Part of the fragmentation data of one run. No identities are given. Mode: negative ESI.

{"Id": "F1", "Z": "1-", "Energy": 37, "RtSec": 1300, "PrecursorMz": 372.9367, "moz": [53.5113,53.6800,56.6520,62.8658,68.8681,69.8764,72.4217,72.4252,73.4194,79.7382,116.8806,126.9052,192.5427,213.3712,228.0357], "int": [28,29,26,28,30,27,30,31,31,30,28,999,30,38,32]}

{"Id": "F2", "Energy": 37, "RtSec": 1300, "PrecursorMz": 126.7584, "moz": [126.9051], "int": [999]}

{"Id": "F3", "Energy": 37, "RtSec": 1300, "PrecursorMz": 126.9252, "moz": [126.9050,127.0493], "int": [999,8]}

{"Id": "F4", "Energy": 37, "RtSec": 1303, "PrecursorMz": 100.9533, "moz": [84.9512], "int": [999]}

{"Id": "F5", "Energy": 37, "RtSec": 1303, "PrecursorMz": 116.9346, "moz": [73.0295,105.0228,116.9350], "int": [794,115,999]}

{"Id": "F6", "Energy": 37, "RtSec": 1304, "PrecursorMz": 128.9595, "moz": [51.4257,71.0826,94.5401,97.9806], "int": [152,999,134,147]}

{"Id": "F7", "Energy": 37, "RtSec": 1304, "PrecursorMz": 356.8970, "moz": [111.0684,126.9050,240.1859,331.2730], "int": [82,999,76,90]}

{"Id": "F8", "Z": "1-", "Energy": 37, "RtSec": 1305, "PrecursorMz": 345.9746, "moz": [55.5242,70.7678,71.5740,75.6627,100.9462,106.2858,117.3366,137.1633,144.9940,169.6298], "int": [195,180,979,178,999,165,196,164,176,177]}

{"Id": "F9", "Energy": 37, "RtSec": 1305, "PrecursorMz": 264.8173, "moz": [64.5302,72.1632,91.1755,95.5644,98.9491,126.9050,165.2775], "int": [83,124,72,85,999,695,80]}

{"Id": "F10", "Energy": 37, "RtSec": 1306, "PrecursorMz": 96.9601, "moz": [64.9574,79.9199,79.9576,96.9602], "int": [57,58,61,999]}

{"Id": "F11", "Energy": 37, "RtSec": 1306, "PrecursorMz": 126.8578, "moz": [126.9051], "int": [999]}

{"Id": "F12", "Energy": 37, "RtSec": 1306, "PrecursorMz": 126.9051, "moz": [126.9052], "int": [999]}

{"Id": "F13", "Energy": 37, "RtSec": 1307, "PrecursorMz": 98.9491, "moz": [82.9542,98.9491], "int": [49,999]}

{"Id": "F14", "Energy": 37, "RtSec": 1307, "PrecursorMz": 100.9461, "moz": [70.9922,84.9514,100.9463], "int": [11,46,999]}

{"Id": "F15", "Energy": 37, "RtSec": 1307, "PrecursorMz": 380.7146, "moz": [126.9052,380.7154], "int": [999,133]}

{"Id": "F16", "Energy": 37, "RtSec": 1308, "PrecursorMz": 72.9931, "moz": [54.3681,72.9932], "int": [364,999]}

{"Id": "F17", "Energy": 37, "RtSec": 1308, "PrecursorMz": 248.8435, "moz": [98.9491,112.9857,126.9052,248.8434], "int": [999,55,102,150]}

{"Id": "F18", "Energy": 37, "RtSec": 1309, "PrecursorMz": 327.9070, "moz": [126.9051,128.0356,150.0175,160.0070,167.0447,181.0599,207.0389,238.0816,250.0823,253.0265,294.0720], "int": [999,60,59,22,65,79,66,111,59,22,85]}

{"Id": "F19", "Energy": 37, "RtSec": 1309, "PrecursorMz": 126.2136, "moz": [53.6047,71.1441,120.3270,126.2100], "int": [161,999,197,302]}

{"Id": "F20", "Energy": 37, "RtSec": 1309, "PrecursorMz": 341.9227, "moz": [67.6848,69.3267,75.9201,88.8026,126.9050,147.6487,198.8465,301.5395], "int": [44,48,41,46,999,41,44,49]}

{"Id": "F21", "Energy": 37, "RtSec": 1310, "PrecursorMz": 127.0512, "moz": [126.9049], "int": [999]}

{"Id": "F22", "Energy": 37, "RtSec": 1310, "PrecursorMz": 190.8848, "moz": [56.0316,174.8900,176.8492,190.8849], "int": [27,172,30,999]}

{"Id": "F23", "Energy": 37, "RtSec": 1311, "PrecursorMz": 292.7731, "moz": [126.9051,225.0493,292.7736], "int": [999,73,318]}

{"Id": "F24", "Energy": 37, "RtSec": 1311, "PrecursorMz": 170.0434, "moz": [55.7930,65.8573,67.7096,72.4167,89.1908,101.5985,102.0561,103.4675,146.3944], "int": [76,64,95,116,66,61,999,69,76]}

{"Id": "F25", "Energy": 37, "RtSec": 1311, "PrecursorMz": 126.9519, "moz": [126.9051,127.0493], "int": [999,7]}

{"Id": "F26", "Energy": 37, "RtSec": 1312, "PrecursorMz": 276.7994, "moz": [126.9050,276.7996], "int": [999,819]}

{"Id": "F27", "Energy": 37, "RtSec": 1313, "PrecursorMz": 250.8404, "moz": [100.9462,126.9050,250.8400], "int": [999,128,146]}

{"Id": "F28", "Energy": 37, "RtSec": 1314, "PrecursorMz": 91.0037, "moz": [55.5666,69.5902,72.4035], "int": [475,397,999]}

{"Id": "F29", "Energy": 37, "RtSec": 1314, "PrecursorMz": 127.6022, "moz": [57.0882,96.8764], "int": [999,901]}

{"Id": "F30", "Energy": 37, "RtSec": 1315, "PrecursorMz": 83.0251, "moz": [56.5371,65.9320,67.3210,72.4337,75.1758,78.3352,83.0250], "int": [55,64,57,124,58,55,999]}

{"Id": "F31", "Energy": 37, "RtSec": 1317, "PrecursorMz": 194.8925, "moz": [126.9052,194.8928], "int": [999,34]}

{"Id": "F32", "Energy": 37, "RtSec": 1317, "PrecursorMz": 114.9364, "moz": [55.7021,58.5945,58.9764,62.4904,71.9039,77.1560,81.5647,107.7625,114.9364], "int": [36,36,36,35,81,40,46,37,999]}

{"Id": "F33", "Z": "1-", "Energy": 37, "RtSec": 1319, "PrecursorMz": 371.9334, "moz": [126.9051], "int": [999]}

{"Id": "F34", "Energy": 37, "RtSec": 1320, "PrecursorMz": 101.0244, "moz": [84.9512], "int": [999]}

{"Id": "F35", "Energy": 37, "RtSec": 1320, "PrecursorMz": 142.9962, "moz": [75.0088,89.1050,113.9835,123.1320], "int": [999,85,99,99]}

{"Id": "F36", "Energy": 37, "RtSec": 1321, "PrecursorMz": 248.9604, "moz": [98.9491,112.9859,126.9050], "int": [999,47,91]}

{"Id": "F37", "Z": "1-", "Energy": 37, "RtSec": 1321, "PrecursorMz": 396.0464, "moz": [126.9056,181.9898,192.1642,210.8991,304.0544,328.0598,350.0419], "int": [131,140,138,130,190,692,999]}

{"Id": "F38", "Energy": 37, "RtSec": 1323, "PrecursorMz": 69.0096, "moz": [51.2447,55.2545,57.8272,69.0094], "int": [182,217,196,999]}

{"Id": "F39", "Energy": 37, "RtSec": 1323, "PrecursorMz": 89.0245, "moz": [72.3774,86.4031,89.0244], "int": [379,177,999]}

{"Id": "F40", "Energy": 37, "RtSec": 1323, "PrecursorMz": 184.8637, "moz": [50.2468,68.2511,72.4188,72.7762,73.6778,91.6707,92.8713,126.9050,166.7656,181.3676,184.8640], "int": [43,55,80,48,46,50,55,999,57,60,362]}

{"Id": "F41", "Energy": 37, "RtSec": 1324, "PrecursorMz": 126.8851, "moz": [126.9051,127.0495], "int": [999,5]}

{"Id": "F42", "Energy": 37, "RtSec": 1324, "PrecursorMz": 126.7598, "moz": [126.9051,127.0494], "int": [999,10]}

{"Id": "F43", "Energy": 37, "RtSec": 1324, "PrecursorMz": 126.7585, "moz": [126.9051,127.0513], "int": [999,12]}

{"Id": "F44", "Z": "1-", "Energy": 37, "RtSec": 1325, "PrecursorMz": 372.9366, "moz": [51.5952,60.8422,73.9968,87.3918,126.9052], "int": [42,46,46,46,999]}

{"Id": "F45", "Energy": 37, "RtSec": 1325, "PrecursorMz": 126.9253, "moz": [126.9051], "int": [999]}

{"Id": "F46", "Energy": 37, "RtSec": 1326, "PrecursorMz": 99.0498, "moz": [82.9541,99.0470], "int": [999,119]}

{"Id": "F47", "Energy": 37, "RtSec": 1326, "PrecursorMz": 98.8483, "moz": [82.9542,98.8473], "int": [999,237]}

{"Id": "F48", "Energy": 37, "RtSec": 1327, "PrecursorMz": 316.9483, "moz": [112.9859,126.9052,201.0878], "int": [999,436,78]}

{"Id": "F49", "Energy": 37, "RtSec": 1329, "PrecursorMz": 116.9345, "moz": [73.0294,87.0250,116.9347], "int": [513,80,999]}

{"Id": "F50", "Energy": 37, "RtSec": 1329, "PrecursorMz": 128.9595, "moz": [51.6705,55.5483,104.3511], "int": [923,992,999]}

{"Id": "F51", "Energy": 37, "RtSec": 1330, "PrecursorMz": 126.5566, "moz": [126.9052], "int": [999]}

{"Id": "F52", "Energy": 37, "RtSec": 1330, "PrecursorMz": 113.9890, "moz": [53.3655,65.5446,72.0419], "int": [769,735,999]}

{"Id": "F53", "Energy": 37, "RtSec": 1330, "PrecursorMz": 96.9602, "moz": [66.9682,78.9592,79.9573,96.9602], "int": [59,92,68,999]}

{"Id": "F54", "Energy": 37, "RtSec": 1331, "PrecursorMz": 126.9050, "moz": [126.9051], "int": [999]}

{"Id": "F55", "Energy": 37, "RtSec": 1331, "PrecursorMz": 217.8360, "moz": [54.0677,98.0038,126.9051,217.8362], "int": [47,42,393,999]}

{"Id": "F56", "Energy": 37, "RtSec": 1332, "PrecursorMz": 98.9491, "moz": [82.9542,98.9492], "int": [48,999]}

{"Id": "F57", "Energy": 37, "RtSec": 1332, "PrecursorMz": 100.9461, "moz": [84.9514,100.9463], "int": [43,999]}

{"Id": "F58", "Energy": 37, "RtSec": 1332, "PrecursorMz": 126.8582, "moz": [126.9051,127.0491], "int": [999,6]}

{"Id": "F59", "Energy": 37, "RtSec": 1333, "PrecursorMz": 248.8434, "moz": [70.9926,98.9492,112.9859,126.9053,248.8436], "int": [28,999,67,99,181]}

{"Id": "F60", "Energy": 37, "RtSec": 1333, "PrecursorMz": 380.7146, "moz": [126.9050,380.7148], "int": [999,104]}

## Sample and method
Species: Mus musculus
MS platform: Thermo Q Exactive Plus Orbitrap
Study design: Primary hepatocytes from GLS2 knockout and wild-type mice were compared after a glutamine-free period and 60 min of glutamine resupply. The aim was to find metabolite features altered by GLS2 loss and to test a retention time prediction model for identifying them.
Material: primary hepatocytes
Treatment: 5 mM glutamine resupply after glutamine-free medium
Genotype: wild type
Time: 60 min after glutamine
Sample: chromatography: Other; HILICpak VT50 2D column (150 mm x 2.0 mm, 5 µm particle size, Shodex, Japan)
Project: GLS2KO vs WT mouse hepatocytes
Repository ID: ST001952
